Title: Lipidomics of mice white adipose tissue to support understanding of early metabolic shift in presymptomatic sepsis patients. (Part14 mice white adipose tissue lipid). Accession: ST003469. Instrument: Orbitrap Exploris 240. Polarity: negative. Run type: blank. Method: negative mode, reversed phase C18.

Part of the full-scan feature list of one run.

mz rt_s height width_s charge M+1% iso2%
248.960 1261 1.9e6 10 1 5 -
362.941 1261 1.3e6 7 1 20 13
452.922 1261 1.3e6 7 1 8 3
384.935 1261 1.2e6 8 1 9 -
202.079 1261 9.2e5 10 1 14 -
656.884 1261 7.3e5 6 1 13 -
724.872 1261 6.2e5 5 1 16 -
792.859 1261 4.6e5 5 1 20 -
634.890 1261 3.7e5 7 1 25 22
808.833 1261 3.2e5 5 - - -
740.846 1261 3.2e5 7 - - -
860.846 1261 3.1e5 5 - - -
702.877 1261 2.9e5 6 1 30 19
854.829 1261 2.8e5 5 1 36 -
876.820 1261 2.5e5 5 1 34 -
714.843 1261 1.9e5 17 - - -
928.835 1261 1.9e5 5 - - -
332.922 1261 1.6e5 7 - - -
906.838 1261 1.4e5 4 - - -
1012.796 1261 1.3e5 5 - - -
662.835 1261 1.3e5 7 - - -
996.822 1261 1.2e5 6 - - -
1126.779 1261 1.1e5 6 - - -
640.841 1261 1.1e5 8 - - -
1142.751 1261 1.1e5 3 - - -
402.885 1261 9.5e4 7 - - -
886.779 1261 9.4e4 6 - - -
692.849 1261 9.2e4 5 - - -
841.795 1261 9.2e4 9 - - -
968.809 1261 8.4e4 4 - - -
983.785 1261 8.4e4 5 - - -
912.788 1261 6.7e4 8 - - -
986.794 1261 6.7e4 7 - - -
588.897 1262 1.2e6 6 1 11 -
520.910 1262 1.2e6 6 1 11 7
226.966 1262 1.0e6 9 1 12 15
294.953 1262 9.3e5 8 1 17 13
650.867 1262 5.9e5 6 1 18 -
242.943 1262 5.7e5 27 - - -
604.871 1262 5.0e5 5 - - -
566.903 1262 4.7e5 5 1 29 14
718.854 1262 4.6e5 6 1 20 12
536.884 1262 4.2e5 6 - - -
672.858 1262 3.9e5 5 - - -
430.928 1262 3.8e5 7 1 21 12
786.841 1262 3.7e5 6 1 30 -
203.087 1262 3.6e5 7 - - -
498.916 1262 3.5e5 7 1 18 -
770.865 1262 2.9e5 5 - - -
468.897 1262 2.9e5 7 - - -
944.809 1262 2.3e5 5 1 35 -
922.816 1262 2.0e5 5 - - -
734.828 1262 1.9e5 7 1 33 -
870.803 1262 1.9e5 5 1 54 -
666.841 1262 1.8e5 7 - - -
802.816 1262 1.8e5 6 1 30 -
400.909 1262 1.6e5 7 - - -
990.803 1262 1.6e5 4 - - -
560.886 1262 1.5e5 12 - - -
764.847 1262 1.4e5 7 - - -
1006.778 1262 1.4e5 4 - - -
824.808 1262 1.4e5 5 - - -
928.771 1262 1.4e5 4 - - -
938.790 1262 1.3e5 5 - - -
688.833 1262 1.3e5 4 - - -
756.820 1262 1.1e5 7 - - -
974.827 1262 9.7e4 5 - - -
776.814 1262 9.2e4 8 - - -
1080.785 1262 8.8e4 4 - - -
1074.765 1262 8.7e4 3 - - -
882.774 1262 8.3e4 6 - - -
977.771 1262 8.2e4 7 - - -
1064.809 1262 7.8e4 4 - - -
620.845 1262 7.5e4 7 - - -
742.851 1262 7.4e4 7 - - -
552.858 1262 7.4e4 8 - - -
201.071 1262 7.3e4 8 - - -
844.801 1262 7.1e4 10 - - -
678.811 1262 6.6e4 11 - - -
1210.740 1262 6.5e4 4 - - -
852.816 1262 6.4e4 5 - - -
378.918 1262 6.6e5 12 - - -
582.880 1262 5.7e5 7 - - -
514.893 1262 5.7e5 8 - - -
446.905 1262 4.3e5 9 - - -
598.854 1262 2.1e5 7 - - -
712.837 1262 1.7e5 11 - - -
848.812 1262 1.6e5 6 1 36 -
696.860 1262 1.5e5 9 1 43 -
866.797 1262 1.3e5 6 - - -
530.867 1262 1.3e5 10 - - -
916.799 1262 1.2e5 6 - - -
708.827 1262 1.2e5 8 - - -
730.822 1262 1.2e5 8 - - -
394.891 1262 1.1e5 9 - - -
322.904 1262 1.0e5 7 - - -
934.785 1262 1.0e5 6 - - -
996.758 1262 9.5e4 7 - - -
458.879 1262 9.4e4 7 - - -
203.074 1262 9.3e4 9 - - -
1002.772 1262 9.1e4 7 - - -
950.761 1262 8.6e4 6 - - -
758.829 1262 8.6e4 3 - - -
892.796 1262 8.2e4 5 - - -
826.818 1262 8.0e4 7 - - -
264.934 1262 7.8e4 6 - - -
900.822 1262 7.7e4 7 - - -
544.908 1262 7.2e4 7 - - -
1064.741 1262 7.2e4 3 - - -
1120.761 1262 7.1e4 7 - - -
772.866 1262 6.7e4 4 - - -
310.931 1263 4.0e5 16 - - -
628.873 1263 1.4e5 10 1 35 -
832.835 1263 1.1e5 7 - - -
390.892 1263 1.1e5 5 - - -
860.782 1263 9.9e4 7 - - -
526.867 1263 9.0e4 6 - - -
984.786 1263 9.0e4 7 - - -
1052.774 1263 8.0e4 6 - - -
1000.762 1263 6.7e4 6 - - -
254.917 1264 1.6e5 8 - - -
792.795 1264 9.2e4 7 - - -
724.808 1264 8.9e4 5 - - -
773.808 1264 8.1e4 9 - - -
572.852 1264 8.0e4 10 - - -
1058.729 1264 7.9e4 3 - - -
1018.746 1264 7.4e4 7 - - -
990.743 1264 7.2e4 5 - - -
462.879 1264 6.5e4 13 - - -
944.748 1264 6.4e4 9 - - -
894.805 1264 6.4e4 9 - - -
932.776 1264 6.2e4 9 - - -
588.836 1264 7.0e4 6 - - -
501.859 1264 6.2e4 19 - - -
780.825 1265 1.4e5 9 - - -
656.824 1265 9.4e4 5 - - -
876.763 1265 6.9e4 7 - - -
520.850 1265 6.7e4 9 - - -
718.792 1266 7.5e4 11 - - -
452.862 1266 6.6e4 11 - - -
922.757 1266 6.5e4 10 - - -
842.795 1266 6.4e4 11 - - -
488.828 1266 1.5e5 12 - - -
352.853 1266 1.3e5 5 - - -
410.812 1266 1.2e5 15 - - -
424.911 1267 1.4e5 19 1 24 -
384.875 1267 7.8e4 12 - - -
576.863 1268 2.1e5 18 - - -
644.850 1268 1.8e5 14 - - -
492.898 1268 1.3e5 15 - - -
660.824 1268 8.4e4 12 - - -
690.844 1268 7.3e4 15 - - -
728.812 1268 6.5e4 14 - - -
592.837 1268 8.1e4 13 - - -
249.978 1269 1.7e6 3 1 7 -
239.949 1269 1.2e6 3 - - -
225.897 1269 1.1e6 3 - - -
227.894 1269 3.7e5 3 - - -
352.853 1269 3.4e5 3 - - -
241.946 1269 3.4e5 3 - - -
205.988 1269 3.2e5 3 - - -
231.932 1269 3.2e5 3 - - -
420.841 1269 2.6e5 14 - - -
618.786 1269 1.3e5 14 - - -
247.983 1269 1.1e5 4 - - -
605.756 1269 1.0e5 6 - - -
323.997 1269 8.1e4 4 - - -
622.856 1270 8.8e4 15 - - -
272.959 1271 1.4e5 23 - - -
706.821 1272 1.4e5 15 - - -
252.927 1272 7.2e4 19 - - -
316.887 1272 6.4e4 23 - - -
508.876 1273 2.6e5 18 - - -
524.850 1273 7.5e4 17 - - -
654.808 1273 6.8e4 22 - - -
774.808 1274 7.1e4 15 - - -
638.833 1274 1.9e5 25 1 14 -
582.820 1274 6.6e4 13 - - -
554.869 1275 1.3e5 21 1 30 -
514.833 1275 6.4e4 25 - - -
722.795 1275 6.1e4 21 - - -
486.882 1276 1.1e5 24 1 31 35
356.923 1276 9.4e4 26 - - -
289.938 1278 8.9e4 27 - - -
225.799 1278 7.5e4 9 - - -
660.709 1278 7.4e4 5 - - -
235.827 1278 6.4e4 3 - - -
469.781 1278 6.1e4 3 - - -
249.978 1297 1.7e6 3 1 7 -
235.926 1297 1.7e6 3 - - -
352.853 1297 7.6e5 3 - - -
498.785 1297 4.5e5 6 - - -
205.988 1297 3.8e5 3 - - -
323.997 1297 1.4e5 3 - - -
322.887 1297 1.2e5 3 - - -
304.870 1297 9.8e4 3 - - -
247.983 1297 8.2e4 5 - - -
204.980 1297 8.0e4 4 - - -
390.872 1297 6.9e4 3 - - -
